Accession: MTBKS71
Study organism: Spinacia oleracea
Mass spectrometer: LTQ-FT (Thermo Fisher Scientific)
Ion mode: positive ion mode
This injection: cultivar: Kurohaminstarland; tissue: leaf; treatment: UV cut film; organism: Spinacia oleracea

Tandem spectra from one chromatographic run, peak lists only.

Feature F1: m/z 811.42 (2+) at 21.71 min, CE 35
666.10 24
666.98 6
679.74 33
680.49 55
722.64 20
723.53 4
727.71 8
728.49 3
736.56 100
737.39 25
788.09 16
788.80 5
792.71 3
793.57 11
995.37 4
1065.38 8
1066.41 8
1164.42 21
1165.42 17
1166.51 5
1221.45 10
1222.47 9
1223.60 5

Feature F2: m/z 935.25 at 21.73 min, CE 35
309.33 85
333.10 79
344.89 36
363.40 25
375.23 83
405.11 100
427.02 13
465.19 68
475.06 41
480.24 32
511.25 17
601.46 34
605.13 26
615.46 64
632.08 51
679.46 37
687.19 28
690.15 18
697.37 65
712.14 34
802.95 25
885.15 9
889.89 37

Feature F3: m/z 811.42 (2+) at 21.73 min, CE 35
308.16 4
665.75 11
666.45 19
680.01 68
680.89 13
722.52 16
727.74 6
736.60 100
737.41 17
788.04 15
793.15 9
793.99 5
994.38 6
1065.38 9
1066.39 7
1164.45 17
1165.46 17
1166.48 5
1221.48 11
1222.44 8

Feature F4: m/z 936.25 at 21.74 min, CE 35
375.34 20
431.20 13
465.40 14
611.82 36
685.34 23
690.28 21
724.00 28
744.24 11
759.23 16
771.07 12
792.77 10
800.31 10
824.22 17
841.33 21
884.01 50
886.32 39
902.96 42
906.38 100
907.78 17
918.29 8

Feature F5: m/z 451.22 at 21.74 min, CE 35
173.39 40
191.06 31
203.32 19
205.17 23
209.51 25
211.25 22
240.19 23
264.99 19
273.29 92
284.74 38
288.90 46
302.29 21
318.78 9
323.34 23
329.45 10
331.25 11
334.11 23
336.18 20
337.18 15
347.31 16
363.10 52
371.28 44
377.68 11
389.53 33
395.10 29
415.21 26
416.48 31
419.13 27
423.39 72
427.88 24
432.33 31
433.22 100

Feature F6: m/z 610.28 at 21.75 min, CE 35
174.14 3
195.11 17
224.15 3
236.16 10
365.17 12
366.20 5
368.13 11
397.20 100
398.20 24
436.17 11
448.20 100
449.22 22
577.24 24
578.32 8
592.24 3

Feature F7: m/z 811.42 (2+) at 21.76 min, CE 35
308.17 5
666.05 26
666.91 4
679.83 40
680.51 44
722.37 11
723.07 14
727.56 7
736.56 100
737.43 22
788.10 16
788.83 4
792.73 3
793.47 9
994.41 5
995.44 4
1065.39 11
1066.44 7
1164.47 20
1165.49 15
1166.37 5
1221.46 9
1222.50 12

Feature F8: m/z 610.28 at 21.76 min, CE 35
174.04 4
195.12 20
236.18 9
365.20 13
366.25 4
368.16 11
397.22 94
398.31 21
436.04 13
437.22 3
448.19 100
449.28 23
577.24 24
578.30 7
592.21 3

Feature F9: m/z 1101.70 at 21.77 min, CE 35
339.24 4
391.29 3
485.28 11
486.25 10
503.80 3
504.40 3
536.16 3
607.27 11
647.33 29
665.32 100
745.13 4
891.27 5
892.21 7
970.34 3
988.38 3
1043.24 16
1083.50 21

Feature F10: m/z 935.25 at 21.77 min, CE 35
308.91 20
317.82 66
332.37 18
352.18 42
467.85 15
495.48 23
554.59 35
577.93 19
626.62 58
630.08 66
632.98 26
648.32 61
655.49 24
664.53 30
759.20 11
771.86 23
784.49 30
803.11 24
857.78 35
860.11 65
868.79 40
879.45 33
882.48 100
890.26 89
891.74 47
893.20 43
901.58 20
917.05 23

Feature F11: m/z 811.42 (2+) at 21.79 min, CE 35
308.23 5
665.75 15
666.56 17
671.20 4
680.05 95
680.97 19
682.49 4
722.66 28
723.35 4
727.62 7
728.32 7
736.22 55
736.95 100
737.85 6
788.04 20
788.90 6
792.70 4
793.52 10
994.43 5
995.48 5
1065.37 13
1066.39 10
1067.39 4
1164.41 24
1165.48 27
1166.57 7
1221.48 10
1222.45 14
1223.61 4

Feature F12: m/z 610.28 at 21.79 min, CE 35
174.07 3
195.03 17
224.26 3
236.15 10
365.22 12
366.22 5
368.14 11
397.23 98
398.22 26
434.15 3
436.13 13
448.14 100
449.17 21
577.20 24
578.32 9

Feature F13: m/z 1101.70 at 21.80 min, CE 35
339.07 3
485.22 16
486.10 6
504.22 4
607.17 8
632.33 3
647.34 27
665.22 100
891.33 3
892.38 6
970.34 3
1043.31 15
1083.49 18

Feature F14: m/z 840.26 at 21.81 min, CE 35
344.21 21
490.27 4
492.19 4
520.18 29
521.43 10
522.22 62
523.22 15
592.12 100
645.20 10
651.60 5
652.23 15
653.24 6
659.15 5
677.09 38
678.13 12
682.19 4
683.48 4
684.21 18
685.17 7
700.21 8
807.18 35
808.31 13
821.14 4

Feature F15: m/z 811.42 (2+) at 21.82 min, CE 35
308.26 4
665.78 9
666.50 18
680.04 62
680.82 13
722.36 8
723.01 14
727.60 5
728.51 3
736.54 100
737.50 22
787.74 7
788.43 12
793.62 9
994.33 5
1065.36 8
1066.43 8
1164.40 20
1165.44 17
1166.46 6
1221.41 8
1222.41 9
1223.53 3

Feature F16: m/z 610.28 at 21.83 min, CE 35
195.18 18
224.14 3
236.24 10
365.22 14
366.20 5
368.15 12
397.19 97
398.21 27
436.19 11
448.19 100
449.21 25
577.20 24
578.34 8

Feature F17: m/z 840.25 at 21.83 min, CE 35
344.09 18
520.13 11
521.13 5
522.25 30
523.23 10
592.09 100
645.17 6
652.21 11
677.07 21
678.11 7
684.19 11
700.09 5
807.10 19
808.13 9

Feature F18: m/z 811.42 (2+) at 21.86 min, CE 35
308.20 3
666.02 20
666.90 6
679.70 33
680.44 39
722.59 18
723.51 3
727.65 6
736.56 100
737.42 13
788.06 16
788.99 3
793.05 6
793.98 5
994.37 5
1065.38 8
1066.40 6
1164.42 21
1165.39 15
1166.47 5
1221.47 10
1222.53 8

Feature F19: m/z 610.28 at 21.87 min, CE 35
174.12 4
195.15 18
236.21 8
365.19 13
366.19 6
368.11 12
397.24 98
398.30 24
436.11 13
448.14 100
449.28 24
577.18 23
578.24 10
592.22 4

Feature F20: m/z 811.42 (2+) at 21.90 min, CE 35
666.12 26
666.93 9
671.55 5
679.75 29
680.42 65
681.31 6
722.43 12
723.04 15
727.99 7
736.60 100
737.34 28
737.99 4
787.87 7
788.52 13
793.14 7
793.80 7
794.56 3
994.42 5
995.52 4
1065.36 9
1066.39 10
1067.32 3
1164.45 17
1165.44 21
1166.44 8
1221.33 8
1222.46 11
1223.62 4

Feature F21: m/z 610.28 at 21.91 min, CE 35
195.11 17
236.26 10
365.22 12
366.29 5
368.13 10
397.22 94
398.25 24
436.20 12
448.16 100
449.15 23
577.24 23
578.23 10
592.22 5

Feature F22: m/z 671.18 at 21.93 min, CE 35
332.07 6
347.06 100
508.89 5

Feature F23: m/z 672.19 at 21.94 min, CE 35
332.10 7
333.05 4
347.06 100
348.09 93
495.31 4
509.01 5
510.00 5

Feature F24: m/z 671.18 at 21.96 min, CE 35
332.09 7
347.06 100
508.99 4

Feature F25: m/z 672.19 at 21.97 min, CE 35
332.20 7
333.19 4
347.08 100
348.12 73
495.20 4
508.95 7
510.08 5

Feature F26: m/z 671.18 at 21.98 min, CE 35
332.02 6
347.10 100
508.90 5

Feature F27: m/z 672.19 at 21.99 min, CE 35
332.03 4
347.13 100
509.04 5

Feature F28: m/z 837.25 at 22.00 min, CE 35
311.20 66
323.14 100
325.06 68
345.02 28
347.11 17
365.12 17
367.12 30
377.05 14
387.09 22
432.07 22
433.04 19
437.08 20
443.34 22
455.06 14
498.05 16
502.19 30
523.03 26
540.95 30
553.54 14
559.08 57
570.98 26
588.85 30
605.29 17
634.59 20
639.29 13
671.16 36
696.91 22
708.91 15
753.80 33
771.17 27
788.82 33
795.23 19
801.12 46
805.09 30
807.04 28
819.21 78

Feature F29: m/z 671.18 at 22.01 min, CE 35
332.13 7
347.14 100
509.05 4

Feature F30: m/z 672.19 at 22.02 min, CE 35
331.99 5
347.10 100
348.18 7
495.18 9
509.01 6

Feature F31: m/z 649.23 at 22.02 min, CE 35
207.05 24
315.29 19
358.06 17
419.34 39
508.99 63
631.35 100

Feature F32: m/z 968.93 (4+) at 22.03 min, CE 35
856.60 42
897.28 50
899.13 39
901.48 42
904.00 52
908.19 63
913.83 49
918.05 42
928.01 43
929.02 50
936.94 89
940.14 100
944.23 71
949.12 61
951.50 45
953.45 57
1134.66 37
1162.10 66
1172.48 61
1178.28 50
1208.31 46
1210.44 65
1211.38 53
1213.77 43
1223.46 36
1224.35 47
1227.65 56
1230.96 40
1237.16 86
1240.33 73
1242.44 52
1243.53 73
1244.38 44
1247.93 80
1248.57 78
1253.70 81

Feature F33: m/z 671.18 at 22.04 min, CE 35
332.12 6
347.12 100
495.15 4
508.96 5

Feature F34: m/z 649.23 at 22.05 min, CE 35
207.10 28
225.00 32
283.24 30
285.81 37
308.24 42
315.13 31
407.06 47
414.53 30
443.12 37
473.01 90
534.36 28
576.66 100
619.29 24
620.86 24
631.06 57

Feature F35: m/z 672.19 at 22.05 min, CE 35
333.18 5
347.10 65
348.19 87
389.97 4
451.09 7
452.11 14
495.12 26
496.14 100
636.38 4

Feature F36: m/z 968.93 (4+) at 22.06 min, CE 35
879.51 26
903.67 38
908.52 39
928.63 35
929.41 31
932.36 63
936.79 29
939.83 34
940.76 55
948.96 100
950.49 49
953.39 55
1084.99 24
1109.53 26
1129.87 23
1156.22 25
1158.87 34
1167.07 45
1167.87 23
1174.08 23
1176.20 27
1199.41 27
1202.22 25
1207.85 45
1208.76 25
1210.71 47
1219.43 23
1225.58 25
1227.23 25
1235.42 27
1236.85 72
1240.21 29
1242.74 38
1243.64 70
1248.06 90
1254.08 59

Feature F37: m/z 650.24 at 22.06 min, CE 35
207.91 7
235.25 12
274.07 9
275.91 13
285.24 12
319.22 13
334.10 6
402.28 6
423.05 9
429.94 16
443.25 14
451.02 6
455.42 5
474.62 7
485.87 57
559.46 22
561.26 100
569.34 30
591.60 28
606.39 20
609.42 18
618.14 6
622.71 7
632.31 32

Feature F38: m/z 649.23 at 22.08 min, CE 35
199.32 35
207.29 67
367.03 25
388.88 54
441.20 26
501.53 40
599.34 100
630.45 23

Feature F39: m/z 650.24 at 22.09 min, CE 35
308.05 18
336.28 15
425.27 20
430.21 41
433.67 10
474.20 100
503.25 8
557.31 42
595.56 47
613.42 15
616.33 27
632.28 68
634.08 88

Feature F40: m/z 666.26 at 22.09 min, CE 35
280.46 68
318.81 49
339.09 100
341.87 52
392.38 48
398.34 49
427.04 79
459.24 23
486.45 27
487.06 43
501.49 18
503.17 29
505.60 29
529.01 30
533.34 32
547.89 28
572.08 13
579.31 44
583.19 16
593.24 13
634.59 34
637.50 46
638.24 39
639.47 13
647.46 21
648.20 54
649.39 24
651.13 44
